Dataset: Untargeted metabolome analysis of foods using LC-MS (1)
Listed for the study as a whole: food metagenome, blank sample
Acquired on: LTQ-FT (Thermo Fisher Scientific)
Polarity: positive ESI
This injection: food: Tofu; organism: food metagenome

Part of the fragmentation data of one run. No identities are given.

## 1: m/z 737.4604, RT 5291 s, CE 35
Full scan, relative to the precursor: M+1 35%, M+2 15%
m/z,rel_int
577.313,29
598.277,41
660.719,33
669.727,93
674.093,100
701.322,23
709.749,85
735.524,83

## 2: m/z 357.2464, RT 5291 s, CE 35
m/z,rel_int
247.127,5
251.300,17
265.301,7
315.317,5
341.260,100

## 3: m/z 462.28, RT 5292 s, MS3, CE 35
m/z,rel_int
247.312,19
251.013,6
265.385,25
279.429,5
308.589,19
320.771,5
419.127,100

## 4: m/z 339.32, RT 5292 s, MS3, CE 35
m/z,rel_int
106.971,23
108.849,13
111.100,37
118.905,37
121.002,37
123.157,47
124.953,8
134.982,76
139.105,24
141.021,60
148.953,21
151.127,63
163.124,12
175.340,36
177.107,25
179.022,46
198.736,21
205.230,14
247.103,43
265.188,100
315.303,11

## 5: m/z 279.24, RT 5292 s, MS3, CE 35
m/z,rel_int
81.172,9
95.006,19
109.025,6
112.827,7
121.182,6
126.852,7
130.842,6
135.184,10
137.123,24
145.104,5
148.875,8
151.047,17
154.896,12
161.281,7
169.025,5
175.223,8
182.878,18
189.403,6
193.230,8
197.528,8
203.098,28
219.101,26
221.071,51
234.989,8
235.659,6
237.143,7
243.316,32
261.287,100

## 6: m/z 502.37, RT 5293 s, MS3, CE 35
m/z,rel_int
151.184,5
213.488,6
443.355,100
444.673,25

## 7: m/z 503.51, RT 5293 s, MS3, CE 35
m/z,rel_int
163.131,9
175.051,5
207.191,4
219.223,4
308.166,5
443.437,12
444.368,100

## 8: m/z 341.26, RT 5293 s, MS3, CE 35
m/z,rel_int
106.644,5
108.644,6
135.280,10
146.969,9
148.936,5
158.649,4
165.240,4
168.881,6
172.975,11
187.074,13
193.190,4
197.250,4
201.072,5
205.468,13
233.379,7
251.175,10
257.310,5
273.220,6
323.202,100

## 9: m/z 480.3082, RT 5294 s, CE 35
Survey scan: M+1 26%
m/z,rel_int
339.326,49
419.271,10
462.267,100

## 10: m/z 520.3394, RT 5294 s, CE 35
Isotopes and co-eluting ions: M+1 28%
m/z,rel_int
184.178,28
462.188,4
503.463,100

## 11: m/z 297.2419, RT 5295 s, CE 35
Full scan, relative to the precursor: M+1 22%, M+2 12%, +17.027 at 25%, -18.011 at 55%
m/z,rel_int
225.248,4
239.158,11
261.191,6
279.253,100

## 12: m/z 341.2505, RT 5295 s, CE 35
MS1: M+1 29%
m/z,rel_int
245.228,6
305.377,5
323.332,100

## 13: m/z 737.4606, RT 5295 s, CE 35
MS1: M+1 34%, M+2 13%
m/z,rel_int
268.219,59
317.927,19
350.908,31
369.279,19
383.172,15
425.473,12
562.440,28
573.762,70
579.461,33
581.700,37
603.526,12
611.536,10
626.410,32
638.747,48
645.220,26
650.736,15
651.664,15
658.609,14
682.003,16
701.460,29
710.351,36
719.337,100
720.230,70

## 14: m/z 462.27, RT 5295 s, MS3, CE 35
m/z,rel_int
154.879,11
265.288,20
307.102,5
308.295,12
419.222,100
444.391,10

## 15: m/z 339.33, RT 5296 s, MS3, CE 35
m/z,rel_int
96.888,13
109.034,27
110.722,22
121.112,30
131.041,35
134.887,73
136.969,13
138.995,12
149.423,6
151.125,24
159.175,13
163.302,9
164.952,22
167.080,19
173.248,6
174.954,11
177.227,8
179.147,39
191.207,13
201.458,14
205.051,7
209.212,6
219.251,7
227.308,14
229.010,7
247.335,97
265.279,100
303.224,16

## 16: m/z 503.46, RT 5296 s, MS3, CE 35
m/z,rel_int
145.240,5
443.444,24
444.405,100

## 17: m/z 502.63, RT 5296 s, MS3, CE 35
m/z,rel_int
442.979,100
444.183,78

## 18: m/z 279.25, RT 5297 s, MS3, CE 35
m/z,rel_int
82.992,6
95.117,7
97.020,10
98.952,6
108.982,8
123.128,6
135.249,7
137.107,9
151.131,8
155.222,11
159.132,12
161.085,7
163.206,11
165.208,5
166.971,9
169.194,13
173.320,9
179.225,21
181.025,12
183.095,9
191.080,16
203.269,40
219.189,19
221.084,67
232.885,6
237.156,29
243.145,58
261.305,100

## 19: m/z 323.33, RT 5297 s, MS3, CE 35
m/z,rel_int
95.142,4
108.824,4
131.031,4
169.104,27
179.146,6
183.116,77
191.092,4
197.123,17
205.211,6
241.314,6
245.285,12
247.328,28
257.135,9
265.084,8
281.416,7
287.199,17
291.224,5
295.255,9
299.473,10
305.284,100

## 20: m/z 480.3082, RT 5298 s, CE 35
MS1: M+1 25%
m/z,rel_int
339.358,42
419.121,6
462.217,100

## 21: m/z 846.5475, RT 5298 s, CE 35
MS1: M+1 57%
m/z,rel_int
688.444,36
706.467,5
728.481,49
746.543,12
792.626,8
810.488,54
828.536,100

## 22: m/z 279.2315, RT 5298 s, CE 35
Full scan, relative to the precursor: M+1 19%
m/z,rel_int
95.012,6
108.997,7
122.982,9
137.019,14
147.144,5
149.019,10
151.033,13
155.060,8
163.164,5
165.148,13
167.044,8
173.226,7
177.217,8
179.093,6
181.104,12
187.128,9
191.111,7
195.100,13
196.986,4
205.042,13
209.141,19
219.197,5
221.227,13
223.182,17
235.039,8
237.269,6
243.219,43
261.239,100

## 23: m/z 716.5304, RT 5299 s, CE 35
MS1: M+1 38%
m/z,rel_int
230.798,23
252.134,8
317.327,6
339.012,6
367.019,12
423.320,17
496.302,27
505.323,9
569.451,46
578.677,37
604.540,21
608.573,7
617.599,12
619.738,17
631.551,49
638.607,14
643.241,9
681.381,53
683.587,16
699.448,100
700.354,73

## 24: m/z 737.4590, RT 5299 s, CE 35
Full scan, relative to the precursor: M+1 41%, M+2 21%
m/z,rel_int
342.416,53
353.244,78
407.130,12
526.975,30
545.460,22
565.622,27
572.365,17
573.742,28
579.656,62
595.463,11
607.398,58
609.649,24
611.065,82
623.146,45
626.956,27
637.221,60
639.763,60
649.047,19
651.156,53
681.637,18
699.443,43
701.213,69
719.657,100

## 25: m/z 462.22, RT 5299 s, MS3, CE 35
m/z,rel_int
265.332,20
308.422,18
339.307,5
419.190,100
444.488,4

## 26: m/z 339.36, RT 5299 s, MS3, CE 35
m/z,rel_int
97.234,10
108.961,21
123.171,11
124.843,9
126.989,5
131.151,15
135.148,14
142.873,7
146.966,14
148.861,41
151.149,20
152.831,8
161.295,7
163.166,19
165.073,24
167.293,14
184.717,6
191.259,22
221.355,13
245.093,7
247.221,100
265.412,57
285.450,15

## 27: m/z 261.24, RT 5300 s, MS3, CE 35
m/z,rel_int
123.142,11
148.929,6
153.432,8
159.327,7
160.951,7
163.142,7
165.145,4
173.178,6
177.209,6
187.206,7
201.196,5
243.309,100

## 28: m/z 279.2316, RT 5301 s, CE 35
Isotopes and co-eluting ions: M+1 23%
m/z,rel_int
81.070,5
94.976,7
108.973,6
118.985,5
123.054,11
136.924,9
147.088,13
150.948,11
155.016,8
161.140,7
163.129,5
165.004,11
172.988,14
177.217,7
179.084,9
181.056,17
187.089,12
195.144,11
197.004,8
205.015,13
209.195,24
220.924,8
223.223,20
235.053,9
237.127,10
243.225,31
261.275,100
263.120,7

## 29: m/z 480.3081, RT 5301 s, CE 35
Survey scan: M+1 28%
m/z,rel_int
339.271,21
420.180,5
463.304,100
464.353,6

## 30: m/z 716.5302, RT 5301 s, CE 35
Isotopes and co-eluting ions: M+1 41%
m/z,rel_int
264.196,23
351.219,22
411.145,98
481.453,19
485.439,42
545.891,45
606.647,9
619.392,20
642.671,11
655.595,22
671.587,34
681.194,60
699.567,100
700.456,60

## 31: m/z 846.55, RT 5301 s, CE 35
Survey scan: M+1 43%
m/z,rel_int
606.508,4
688.531,68
706.302,11
710.434,5
728.424,49
746.453,11
792.537,30
810.448,71
828.003,16
828.652,100

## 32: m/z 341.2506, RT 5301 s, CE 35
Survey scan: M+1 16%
m/z,rel_int
323.334,100

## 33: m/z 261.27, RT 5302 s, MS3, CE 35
m/z,rel_int
106.866,8
146.960,5
149.062,5
159.091,6
163.039,8
173.202,4
193.460,4
201.161,5
215.400,4
243.284,100

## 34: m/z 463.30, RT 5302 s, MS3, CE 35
m/z,rel_int
197.872,11
247.336,45
305.244,20
309.418,29
419.651,63
420.348,100
445.534,30

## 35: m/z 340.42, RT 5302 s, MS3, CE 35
m/z,rel_int
150.070,80
202.208,100
212.348,71
247.626,47

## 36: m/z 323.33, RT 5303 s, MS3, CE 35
m/z,rel_int
116.901,12
121.054,13
125.090,7
128.824,5
147.069,11
149.214,12
150.991,10
154.825,11
165.139,12
169.053,31
176.926,6
179.257,10
183.172,100
191.154,10
197.023,18
199.012,10
205.102,10
215.089,8
225.296,18
241.001,8
245.431,13
247.229,22
265.165,9
267.760,6
281.361,9
287.355,12
295.278,26
305.259,76

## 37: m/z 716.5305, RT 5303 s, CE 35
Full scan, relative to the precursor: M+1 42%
m/z,rel_int
355.182,23
373.037,32
409.394,64
617.413,59
656.613,28
671.947,57
674.605,34
680.527,72
698.244,57
699.089,100

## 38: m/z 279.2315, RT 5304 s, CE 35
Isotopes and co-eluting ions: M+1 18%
m/z,rel_int
94.967,12
109.019,7
122.931,9
137.009,15
147.015,5
151.057,17
161.098,7
163.101,9
165.026,14
166.931,7
173.104,12
177.119,12
179.180,10
181.027,11
183.077,6
187.156,11
191.059,11
195.141,18
204.986,8
209.100,23
219.248,8
221.216,7
223.134,22
233.205,5
235.060,7
237.262,6
243.237,60
261.250,100

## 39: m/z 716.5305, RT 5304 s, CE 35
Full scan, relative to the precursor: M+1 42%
m/z,rel_int
325.665,7
351.181,9
390.258,9
405.307,7
475.057,6
505.609,7
508.217,5
515.422,6
523.449,8
527.065,10
541.344,9
545.658,44
553.480,20
576.424,13
587.911,8
596.536,7
597.505,5
601.285,8
605.474,17
620.347,10
631.544,7
645.512,5
664.642,10
668.724,12
671.810,7
681.141,9
699.551,100
700.409,30

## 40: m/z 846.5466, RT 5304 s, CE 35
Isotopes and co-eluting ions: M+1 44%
m/z,rel_int
357.701,12
706.685,21
728.376,26
762.819,19
792.616,29
810.512,97
828.455,100

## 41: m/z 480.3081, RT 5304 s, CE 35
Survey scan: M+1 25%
m/z,rel_int
339.344,16
340.333,58
462.510,36
463.358,100

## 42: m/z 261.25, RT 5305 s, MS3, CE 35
m/z,rel_int
137.295,4
146.987,7
161.072,8
163.180,11
177.192,15
187.223,4
191.201,4
243.331,100

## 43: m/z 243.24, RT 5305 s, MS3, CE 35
m/z,rel_int
120.949,20
131.139,38
133.155,11
145.391,4
147.037,28
149.075,51
159.050,57
161.184,25
173.180,100
187.193,29
201.372,31
215.362,62

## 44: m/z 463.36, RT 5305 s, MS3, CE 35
m/z,rel_int
154.826,59
213.397,29
248.266,16
266.274,52
280.586,46
419.369,100
420.315,70

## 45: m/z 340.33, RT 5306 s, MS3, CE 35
m/z,rel_int
108.855,21
121.984,19
125.079,31
149.974,28
163.970,12
177.212,16
182.045,43
247.870,29
265.698,27
266.436,100

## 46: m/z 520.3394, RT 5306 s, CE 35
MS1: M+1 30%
m/z,rel_int
184.071,15
502.411,100

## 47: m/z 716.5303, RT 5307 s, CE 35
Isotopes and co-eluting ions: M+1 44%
m/z,rel_int
383.231,53
434.436,43
491.585,29
563.726,28
592.965,90
619.766,69
627.806,100
654.830,77
699.196,48

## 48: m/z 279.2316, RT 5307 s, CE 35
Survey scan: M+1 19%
m/z,rel_int
94.949,14
108.907,6
123.016,13
136.951,22
147.120,8
148.980,5
151.062,16
159.098,8
161.044,7
163.050,9
165.078,16
167.023,6
173.101,15
177.151,12
179.122,11
181.110,13
187.133,12
191.236,17
195.228,26
197.143,5
205.030,14
209.205,27
219.216,6
221.213,8
223.208,24
237.235,7
243.288,68
261.202,100

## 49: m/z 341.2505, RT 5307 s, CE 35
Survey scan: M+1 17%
m/z,rel_int
323.343,100

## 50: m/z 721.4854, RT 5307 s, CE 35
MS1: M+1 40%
m/z,rel_int
320.840,4
335.218,30
336.196,10
353.401,64
354.385,4
391.222,30
392.411,9
393.740,6
409.344,49
410.444,8
481.812,4
563.405,17
564.599,18
607.435,47
608.312,25
621.470,100
622.407,29
637.587,7
703.762,9
704.561,11

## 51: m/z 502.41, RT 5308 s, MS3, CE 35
m/z,rel_int
162.996,6
443.356,100
